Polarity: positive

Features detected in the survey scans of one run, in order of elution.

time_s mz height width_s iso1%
173 394.454 9.9e3 2 -
173 886.521 9.8e3 2 45
173 543.904 8.5e3 2 93
173 580.826 8.4e3 2 -
173 406.684 7.8e3 2 -
173 521.038 6.8e3 2 -
173 406.937 6.6e3 2 -
173 698.366 6.2e3 4 52
173 408.186 5.9e3 2 -
173 892.556 5.6e3 2 -
173 360.190 3.0e4 2 57
173 328.156 1.2e4 2 58
173 472.754 1.1e4 2 82
173 428.232 6.4e3 2 74
173 562.627 2.7e4 2 96
173 577.301 8.5e3 2 91
173 514.262 7.1e3 3 -
173 431.705 5.6e3 2 -
174 502.268 1.3e4 3 -
174 502.515 1.2e4 2 -
174 502.761 8.2e3 2 -
174 656.320 7.4e3 4 -
174 669.345 7.1e3 2 -
174 588.953 9.9e3 2 107
174 769.892 9.0e3 2 84
174 407.458 8.4e3 1 -
174 463.248 6.7e3 2 47
174 445.505 6.0e3 2 -
174 553.330 1.4e4 2 58
174 445.261 1.2e4 2 -
174 445.009 1.1e4 2 -
174 407.709 7.8e3 2 -
174 231.907 7.1e3 24 -
175 334.222 1.5e4 2 -
175 583.545 6.7e3 2 82
175 503.301 6.6e3 2 -
175 525.285 2.8e4 2 -
175 423.260 1.5e4 2 44
175 750.867 1.4e4 2 73
175 612.516 7.1e3 2 -
176 304.479 3.6e4 2 40
176 471.263 3.4e4 2 31
176 477.922 3.3e4 2 72
176 471.010 2.9e4 2 51
176 572.812 2.5e4 2 66
176 583.801 2.0e4 2 41
176 406.677 1.7e4 2 -
176 591.788 1.2e4 2 71
176 627.674 1.2e4 2 113
176 716.379 1.1e4 2 64
176 331.650 1.1e4 2 -
176 475.189 1.1e4 2 41
176 304.213 7.9e3 2 -
176 389.197 1.9e4 2 67
176 506.762 1.4e4 2 41
176 394.861 1.2e4 3 51
176 798.429 1.2e4 2 -
176 798.917 1.0e4 2 -
176 756.379 1.0e4 2 -
176 583.289 1.0e4 3 -
176 575.310 7.9e3 2 -
176 895.446 7.7e3 2 -
176 409.206 7.0e3 2 45
176 232.930 6.4e3 6 -
176 545.267 6.1e3 2 69
176 580.661 5.8e3 2 67
176 483.764 5.6e3 2 -
176 541.289 4.4e4 2 63
176 506.512 1.3e4 2 68
176 620.800 9.1e3 2 -
176 605.360 7.4e3 2 -
176 315.116 7.3e3 2 -
176 621.294 5.9e3 2 -
176 675.005 5.7e3 2 117
177 591.280 2.0e4 2 43
177 514.809 1.7e4 3 29
177 601.359 6.1e3 2 -
177 661.325 6.1e3 7 -
177 634.077 5.9e3 3 -
177 400.240 4.1e4 2 59
177 610.843 3.0e4 2 66
177 433.969 1.4e4 3 -
177 515.304 1.4e4 2 36
177 598.781 1.2e4 3 60
177 619.316 9.8e3 3 41
177 441.272 8.1e3 1 -
177 613.282 7.2e3 1 -
177 621.833 7.0e3 3 78
177 578.622 6.7e3 4 74
177 346.398 5.8e3 2 -
177 460.863 2.4e4 2 70
177 412.880 2.4e4 2 64
177 345.902 1.9e4 2 -
177 346.147 1.4e4 2 -
177 618.826 1.2e4 3 32
177 434.222 1.2e4 2 36
177 690.785 1.0e4 2 74
177 442.871 6.8e3 2 -
177 473.512 6.7e3 2 -
177 448.431 6.4e3 1 -
